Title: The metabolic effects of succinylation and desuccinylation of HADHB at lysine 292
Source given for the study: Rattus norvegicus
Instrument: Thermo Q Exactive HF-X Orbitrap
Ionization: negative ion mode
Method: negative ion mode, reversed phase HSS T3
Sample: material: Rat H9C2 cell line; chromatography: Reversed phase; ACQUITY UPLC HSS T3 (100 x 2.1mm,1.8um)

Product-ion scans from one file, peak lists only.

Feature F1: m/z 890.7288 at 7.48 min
STRONG:
339.198
MEDIUM:
78.958 / 325.183 / 340.199
WEAK:
96.959 / 183.012 / 152.995 / 301.022 / 79.956 / 283.262 / 311.167

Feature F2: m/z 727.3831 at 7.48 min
STRONG:
325.182
MEDIUM:
78.958 / 339.198 / 279.232 / 326.188 / 183.012
WEAK:
96.959 / 340.200 / 152.995 / 311.167 / 301.011 / 80.964 / 79.956 / 59.013 / 281.246 / 175.112 / 325.138 / 83.049 / 283.262 / 223.026

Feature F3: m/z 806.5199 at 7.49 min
STRONG:
78.958 / 325.182
MEDIUM:
255.232 / 152.994 / 116.927 / 96.959 / 339.198 / 61.987 / 311.167 / 283.262 / 301.011 / 226.997
WEAK:
223.026 / 281.251 / 326.185 / 183.012 / 59.013 / 96.968 / 340.200 / 297.152 / 225.009 / 149.009

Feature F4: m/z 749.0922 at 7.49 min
STRONG:
78.958 / 339.198 / 61.987
MEDIUM:
311.167 / 281.246 / 223.030 / 226.997 / 96.968 / 325.184 / 152.995 / 282.251 / 340.200
WEAK:
255.230 / 96.959 / 183.012 / 301.016 / 341.199 / 149.009 / 241.217 / 79.957 / 91.021 / 312.171

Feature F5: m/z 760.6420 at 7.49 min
STRONG:
379.318 / 380.320
MEDIUM:
325.183 / 78.958 / 381.324 / 253.218
WEAK:
168.042 / 152.995 / 281.246 / 339.198 / 96.959 / 301.027 / 183.012 / 255.232 / 326.185

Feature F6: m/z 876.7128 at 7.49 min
STRONG:
339.198 / 325.183
WEAK:
183.012 / 340.199 / 78.958 / 96.959 / 326.185 / 311.167

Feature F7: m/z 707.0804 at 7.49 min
STRONG:
339.198 / 78.958
MEDIUM:
325.181 / 96.959 / 223.026 / 152.995 / 281.246 / 183.012 / 301.027 / 303.232
WEAK:
380.319 / 265.147 / 99.925 / 59.013 / 311.167 / 301.218 / 79.957 / 80.964 / 340.200 / 225.006 / 339.151 / 326.185

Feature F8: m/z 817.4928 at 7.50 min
STRONG:
116.927 / 279.232
MEDIUM:
78.958 / 152.995 / 96.959 / 339.198 / 325.181 / 293.178
WEAK:
301.011 / 281.246 / 265.147 / 255.232 / 311.167 / 80.964 / 303.232 / 117.927 / 280.236 / 79.957 / 61.987 / 99.925 / 615.220 / 157.193

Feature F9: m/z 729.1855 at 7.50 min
STRONG:
325.183
MEDIUM:
326.186 / 339.199 / 78.958 / 183.013
WEAK:
279.232 / 223.026 / 59.013 / 96.959 / 311.167 / 152.995 / 293.178 / 116.927 / 79.956 / 80.964 / 281.246

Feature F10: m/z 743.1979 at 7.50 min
STRONG:
339.198
MEDIUM:
340.198 / 279.231
WEAK:
183.012 / 78.958 / 325.182 / 59.013 / 96.959 / 253.217 / 311.166 / 152.994 / 301.016 / 255.232 / 80.964 / 341.199 / 281.246

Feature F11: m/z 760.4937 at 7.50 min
STRONG:
379.317 / 380.319 / 78.958 / 325.182
MEDIUM:
168.042 / 253.218 / 339.197
WEAK:
281.246 / 381.324 / 59.013 / 152.995 / 301.016 / 685.530 / 326.185 / 96.959 / 311.167 / 140.011 / 255.232 / 379.373 / 327.232 / 183.012 / 61.987

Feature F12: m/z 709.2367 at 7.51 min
STRONG:
339.198
MEDIUM:
78.958 / 340.201 / 183.012 / 152.995
WEAK:
325.183 / 96.959 / 168.043 / 223.029 / 303.232 / 379.310 / 80.964 / 301.033 / 282.996 / 341.199 / 281.246 / 91.021

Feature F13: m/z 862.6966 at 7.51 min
STRONG:
339.198 / 325.182
MEDIUM:
311.167 / 78.958 / 183.011 / 340.205
WEAK:
326.186 / 283.262 / 152.995 / 241.012 / 301.027 / 279.232

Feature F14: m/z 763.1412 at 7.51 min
STRONG:
78.958 / 325.182 / 61.987
MEDIUM:
339.198 / 281.246 / 226.998 / 301.016 / 152.995 / 311.167 / 326.185 / 253.217 / 183.012
WEAK:
279.232 / 303.232 / 96.959 / 223.029 / 196.038 / 96.968 / 79.956 / 380.319 / 59.013 / 140.011

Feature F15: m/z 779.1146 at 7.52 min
STRONG:
339.198
MEDIUM:
78.958 / 340.200 / 325.183 / 96.959 / 183.012
WEAK:
341.199 / 152.995 / 255.232 / 80.964 / 301.039 / 311.167 / 223.026 / 297.152 / 326.185 / 301.005

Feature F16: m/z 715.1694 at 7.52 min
STRONG:
311.167 / 78.958 / 152.994
MEDIUM:
96.959 / 339.197 / 196.896 / 325.181 / 309.173 / 281.246 / 183.012 / 340.200 / 312.171
WEAK:
79.957 / 279.232 / 301.005 / 131.034 / 116.927 / 255.232 / 341.199 / 99.925 / 297.152 / 80.964

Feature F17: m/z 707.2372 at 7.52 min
STRONG:
339.199
MEDIUM:
78.958 / 152.995 / 340.201 / 223.026 / 183.013 / 325.180 / 281.247 / 301.219 / 96.959
WEAK:
91.021 / 301.011 / 79.956 / 80.964 / 311.167 / 255.232 / 59.013 / 337.202 / 94.980 / 283.262 / 339.151 / 99.925

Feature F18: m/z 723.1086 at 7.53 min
STRONG:
78.958 / 339.198 / 152.995 / 283.262
MEDIUM:
301.027 / 96.959 / 99.925 / 61.987 / 325.182 / 340.200 / 255.232 / 311.167 / 223.029 / 80.964 / 79.956 / 165.039 / 91.021 / 183.012 / 141.055 / 116.927 / 303.232 / 157.966

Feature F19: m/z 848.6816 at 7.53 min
STRONG:
325.182 / 311.167
MEDIUM:
339.198 / 297.152 / 78.958 / 183.011 / 326.186
WEAK:
312.171 / 340.206 / 96.959 / 152.995 / 309.173 / 116.927 / 80.964 / 281.251 / 325.138 / 301.027 / 255.232

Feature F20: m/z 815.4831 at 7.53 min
STRONG:
339.198 / 78.958 / 325.184 / 303.232 / 152.995 / 277.219 / 96.959 / 281.246
MEDIUM:
279.232 / 301.011 / 311.167 / 283.262 / 340.200 / 255.232 / 61.987 / 293.178 / 59.013 / 80.964 / 114.933 / 326.192 / 297.152 / 96.969

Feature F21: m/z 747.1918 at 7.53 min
STRONG:
78.958 / 339.198 / 281.247 / 255.232 / 311.167 / 280.236 / 152.994 / 279.232
MEDIUM:
340.201 / 223.029 / 226.997 / 183.012 / 96.959 / 282.252 / 253.217 / 341.199
WEAK:
301.022 / 256.238 / 325.182 / 91.021 / 61.987 / 96.968

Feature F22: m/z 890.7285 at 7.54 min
STRONG:
339.198
WEAK:
340.200 / 78.958 / 325.182 / 183.012 / 96.959 / 152.995

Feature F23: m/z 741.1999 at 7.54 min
STRONG:
339.198
MEDIUM:
78.958 / 79.956 / 183.011 / 325.180 / 80.964 / 96.959
WEAK:
340.208 / 301.016 / 281.251 / 63.962 / 152.995 / 279.232 / 283.262 / 301.218 / 61.988 / 59.013 / 297.152 / 321.240

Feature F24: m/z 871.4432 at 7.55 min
STRONG:
78.958 / 339.196 / 152.994 / 96.959
MEDIUM:
325.182 / 115.920 / 116.927 / 281.246 / 196.896 / 301.033 / 465.309 / 311.167 / 61.988 / 80.964 / 96.968 / 340.200 / 179.892 / 255.237
WEAK:
279.232 / 180.899 / 300.999 / 99.925

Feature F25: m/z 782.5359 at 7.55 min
STRONG:
339.198 / 78.958 / 255.232 / 340.198 / 152.995
MEDIUM:
311.167 / 283.262 / 325.182 / 301.011 / 115.920 / 223.029 / 96.959 / 61.987 / 183.012 / 297.152 / 80.964 / 317.211 / 281.246 / 303.232 / 319.228
WEAK:
79.956 / 381.228

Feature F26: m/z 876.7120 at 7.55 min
STRONG:
339.198
MEDIUM:
325.183
WEAK:
183.012 / 340.200 / 78.958 / 311.166

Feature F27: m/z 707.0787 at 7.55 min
STRONG:
339.198
MEDIUM:
78.958 / 301.217 / 152.995 / 223.030 / 96.959 / 183.011 / 281.246 / 325.182
WEAK:
91.021 / 59.013 / 283.262 / 301.033 / 302.220 / 79.956 / 255.232 / 282.996 / 225.009 / 339.151 / 297.152 / 340.206 / 375.024

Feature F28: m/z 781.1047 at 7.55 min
STRONG:
339.197 / 78.958
MEDIUM:
340.204 / 325.182 / 311.167 / 301.022 / 152.995 / 96.959 / 341.199 / 183.012 / 255.232 / 80.964 / 223.026
WEAK:
61.988 / 297.152 / 309.168 / 283.262 / 79.957 / 140.011 / 281.251 / 279.232 / 669.720

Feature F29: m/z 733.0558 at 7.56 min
STRONG:
78.958
MEDIUM:
339.197 / 325.182 / 61.987 / 226.996
WEAK:
168.043 / 152.994 / 96.959 / 297.152 / 223.029 / 301.022 / 183.012 / 326.185 / 281.246 / 340.200 / 80.964 / 659.512 / 255.232

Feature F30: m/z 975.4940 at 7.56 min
STRONG:
339.198
MEDIUM:
78.958 / 340.206 / 183.011
WEAK:
301.218 / 325.182 / 283.262 / 301.033

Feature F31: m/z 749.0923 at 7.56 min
STRONG:
78.958 / 339.198
MEDIUM:
311.167 / 226.996 / 281.246 / 223.029 / 255.231 / 61.987 / 340.206
WEAK:
152.994 / 96.959 / 96.968 / 282.252 / 256.238 / 325.182 / 183.012 / 224.030 / 149.009 / 91.021 / 341.199 / 79.956 / 301.027

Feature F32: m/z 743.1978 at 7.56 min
STRONG:
339.198
MEDIUM:
340.206 / 279.231 / 183.012 / 78.958
WEAK:
253.216 / 325.182 / 96.959 / 152.995 / 311.167 / 281.246 / 255.232 / 79.957 / 341.199 / 301.011

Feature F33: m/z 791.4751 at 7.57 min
STRONG:
339.198 / 78.958 / 253.217 / 116.927 / 279.231 / 152.995
MEDIUM:
96.959 / 325.182 / 311.167 / 340.200 / 255.232 / 281.246 / 80.964 / 59.013 / 61.987 / 283.262
WEAK:
301.033 / 79.956 / 327.232 / 183.012 / 254.220 / 96.969

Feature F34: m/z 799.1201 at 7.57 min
STRONG:
339.198 / 78.958 / 223.027 / 325.183 / 281.246 / 96.959 / 311.167 / 301.022 / 152.995
MEDIUM:
283.262 / 340.206 / 59.013 / 149.009 / 183.012 / 91.021 / 305.249 / 255.232 / 297.047 / 282.252 / 297.152 / 80.965 / 279.232

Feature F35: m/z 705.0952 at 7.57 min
STRONG:
301.219 / 78.958 / 281.247 / 152.994 / 297.152 / 96.959 / 311.167
MEDIUM:
255.232 / 339.198 / 298.155 / 79.956 / 301.033 / 223.029 / 80.964 / 325.189 / 283.267 / 96.968 / 300.999 / 302.220 / 563.547 / 282.252 / 169.086

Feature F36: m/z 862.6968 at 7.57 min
STRONG:
339.198 / 325.182
MEDIUM:
311.167 / 78.958 / 183.012 / 340.204
WEAK:
326.185 / 152.995 / 96.959 / 281.246 / 283.262 / 241.012 / 279.232 / 301.033 / 80.964

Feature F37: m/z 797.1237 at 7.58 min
STRONG:
281.247 / 339.198 / 78.958 / 223.026 / 325.183 / 152.996 / 282.252 / 305.251
MEDIUM:
149.007 / 303.232 / 311.167 / 279.232 / 96.959 / 255.232 / 340.200 / 301.027 / 165.041 / 297.047 / 80.964 / 61.987 / 91.021 / 225.006

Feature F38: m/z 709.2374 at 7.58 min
STRONG:
339.199
MEDIUM:
78.958 / 340.201 / 152.994
WEAK:
183.013 / 325.183 / 168.042 / 96.959 / 223.026 / 341.199 / 83.049 / 171.103 / 301.218 / 301.027 / 80.964

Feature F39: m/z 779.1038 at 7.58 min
STRONG:
339.199
MEDIUM:
78.958 / 340.200 / 325.183 / 96.959 / 183.012
WEAK:
152.995 / 311.167 / 297.152 / 301.033 / 255.232 / 79.956 / 223.029 / 341.205 / 80.964 / 241.217 / 61.987 / 59.013 / 550.494 / 746.399 / 208.027

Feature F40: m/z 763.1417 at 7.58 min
STRONG:
78.958 / 325.183 / 61.987
MEDIUM:
339.199 / 281.246 / 226.997 / 152.995 / 253.217 / 301.011 / 223.029 / 183.012 / 311.167 / 96.959
WEAK:
140.011 / 301.218 / 326.185 / 255.232 / 303.232 / 279.232 / 196.038 / 96.968 / 59.013

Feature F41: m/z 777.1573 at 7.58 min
STRONG:
339.198
MEDIUM:
78.958 / 340.199 / 325.182 / 96.959
WEAK:
152.995 / 301.027 / 183.012 / 311.167 / 255.232 / 281.246 / 283.262 / 79.956 / 341.199 / 196.038 / 61.987 / 195.102 / 282.252

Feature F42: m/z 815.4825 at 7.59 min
STRONG:
339.198 / 78.958 / 325.182 / 152.995 / 96.959 / 277.214 / 303.232
MEDIUM:
279.232 / 311.167 / 340.200 / 61.987 / 80.964 / 281.246 / 114.933 / 301.213 / 255.232 / 283.262 / 301.005 / 301.039 / 309.173 / 326.185 / 96.969

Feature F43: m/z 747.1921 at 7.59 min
STRONG:
339.199 / 78.958 / 281.247 / 255.232
MEDIUM:
340.199 / 311.168 / 279.233 / 223.026 / 152.995 / 280.236 / 183.012 / 341.201 / 226.996 / 325.185 / 96.959
WEAK:
253.217 / 283.262 / 301.027 / 282.252 / 256.233 / 149.009 / 61.987

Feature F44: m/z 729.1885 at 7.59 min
STRONG:
325.182
MEDIUM:
78.958 / 339.199 / 311.167 / 326.186 / 183.012 / 96.959
WEAK:
281.246 / 279.232 / 152.995 / 223.026 / 301.039 / 59.013 / 293.178 / 61.987 / 327.187 / 340.200 / 321.209

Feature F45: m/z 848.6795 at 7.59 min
STRONG:
311.167 / 325.182 / 339.198
MEDIUM:
78.958 / 297.151 / 96.959 / 301.022 / 152.995 / 326.185
WEAK:
183.012 / 312.171 / 340.206 / 80.964 / 341.199 / 79.956 / 281.246 / 703.347 / 116.927 / 766.931 / 61.987 / 375.134 / 128.858

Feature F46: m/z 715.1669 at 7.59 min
STRONG:
311.167 / 78.958 / 96.959
MEDIUM:
339.198 / 152.994 / 281.246 / 183.012 / 312.171 / 279.232 / 340.200 / 297.152 / 325.182
WEAK:
309.173 / 196.893 / 79.956 / 80.964 / 301.005 / 116.927 / 283.267 / 61.987 / 301.044 / 253.217

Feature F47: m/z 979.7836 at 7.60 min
STRONG:
78.958 / 168.042 / 279.231 / 685.531
MEDIUM:
339.197
WEAK:
301.027 / 96.959 / 325.182 / 311.167 / 79.956 / 340.206 / 686.533 / 96.969 / 116.927 / 152.995 / 183.012 / 358.851 / 246.781 / 241.012

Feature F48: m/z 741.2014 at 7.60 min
STRONG:
339.198
MEDIUM:
78.958 / 79.956 / 325.181 / 96.959 / 340.198 / 183.011
WEAK:
301.016 / 281.246 / 152.995 / 279.232 / 80.964 / 283.262 / 63.961 / 326.192 / 311.167

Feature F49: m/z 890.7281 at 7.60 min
STRONG:
339.198
MEDIUM:
78.958 / 96.959 / 325.183 / 340.197
WEAK:
183.012 / 152.995 / 353.205 / 339.151 / 301.039 / 116.927 / 283.262 / 311.167 / 301.005 / 80.964 / 79.956

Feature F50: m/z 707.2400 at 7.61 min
STRONG:
339.197 / 78.958 / 223.029
MEDIUM:
152.994 / 96.959 / 301.218 / 281.246 / 325.182 / 283.262 / 255.232 / 301.016 / 340.200 / 59.013 / 91.021
WEAK:
183.012 / 79.956 / 225.006 / 80.964 / 297.152 / 282.996 / 438.105 / 96.968

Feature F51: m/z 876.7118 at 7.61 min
STRONG:
339.199
MEDIUM:
325.183
WEAK:
340.200 / 78.958 / 183.012 / 301.022

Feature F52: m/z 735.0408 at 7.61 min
STRONG:
78.958
MEDIUM:
168.042 / 61.987
WEAK:
96.968 / 152.994 / 226.997 / 685.531 / 325.182 / 96.959 / 339.198 / 301.027 / 227.203 / 281.246

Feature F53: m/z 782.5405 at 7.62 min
STRONG:
78.958 / 339.198 / 96.959 / 283.262 / 255.232 / 152.995
MEDIUM:
325.182 / 340.200 / 311.167 / 301.033 / 140.011 / 59.013 / 80.964 / 326.192 / 223.029 / 297.152 / 79.956
WEAK:
226.997 / 61.988 / 84.021 / 482.721 / 104.948

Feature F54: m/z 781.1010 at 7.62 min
STRONG:
339.198 / 78.958 / 96.959
MEDIUM:
340.206 / 152.995 / 325.182 / 255.232 / 311.167 / 283.262 / 183.012 / 281.246 / 59.013 / 80.964 / 300.999 / 301.033 / 140.011 / 326.185
WEAK:
61.987 / 196.035 / 238.936 / 236.829 / 88.948

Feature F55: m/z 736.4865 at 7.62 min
STRONG:
78.958 / 255.232
MEDIUM:
168.042 / 61.987 / 253.217 / 301.219 / 303.231 / 96.968
WEAK:
140.011 / 152.995 / 59.013 / 96.959 / 79.956 / 196.038 / 257.227 / 686.533 / 80.964 / 685.530 / 226.997 / 339.198

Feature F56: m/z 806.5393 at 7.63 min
STRONG:
78.958
MEDIUM:
283.263 / 152.995 / 255.233 / 339.200 / 325.182 / 96.959 / 226.997 / 301.011 / 281.246
WEAK:
140.011 / 223.026 / 59.013 / 61.987 / 116.927 / 311.167 / 313.240 / 96.968 / 280.231 / 83.049 / 79.956 / 695.720

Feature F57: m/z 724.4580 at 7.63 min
STRONG:
255.232 / 99.925
MEDIUM:
157.966 / 116.927 / 358.181 / 115.920
WEAK:
256.238 / 355.158 / 651.424 / 78.958 / 371.148 / 339.198 / 412.194 / 100.932 / 71.013

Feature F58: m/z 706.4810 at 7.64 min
STRONG:
78.958 / 301.219 / 152.994 / 59.013 / 283.262 / 281.246
MEDIUM:
96.959 / 339.198 / 257.227 / 301.016 / 255.232 / 196.035 / 223.026 / 422.266 / 140.011 / 325.182 / 80.964 / 225.219 / 135.080
WEAK:
404.261 / 282.247 / 79.956

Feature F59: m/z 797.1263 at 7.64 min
STRONG:
281.247 / 78.958 / 305.250 / 282.252 / 303.234
MEDIUM:
223.027 / 152.994 / 304.234 / 279.231 / 149.009 / 96.959 / 339.198 / 165.039 / 283.262 / 325.182
WEAK:
307.262 / 140.011 / 255.232 / 59.013 / 297.047 / 329.249 / 225.006

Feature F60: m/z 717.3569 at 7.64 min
STRONG:
78.958 / 281.246 / 152.994 / 96.959
MEDIUM:
279.230 / 253.217 / 137.060 / 282.252 / 311.167 / 301.022 / 301.218 / 140.011 / 297.240 / 59.013 / 83.049 / 255.232 / 163.076 / 80.964
WEAK:
325.182 / 196.038 / 283.267 / 79.956
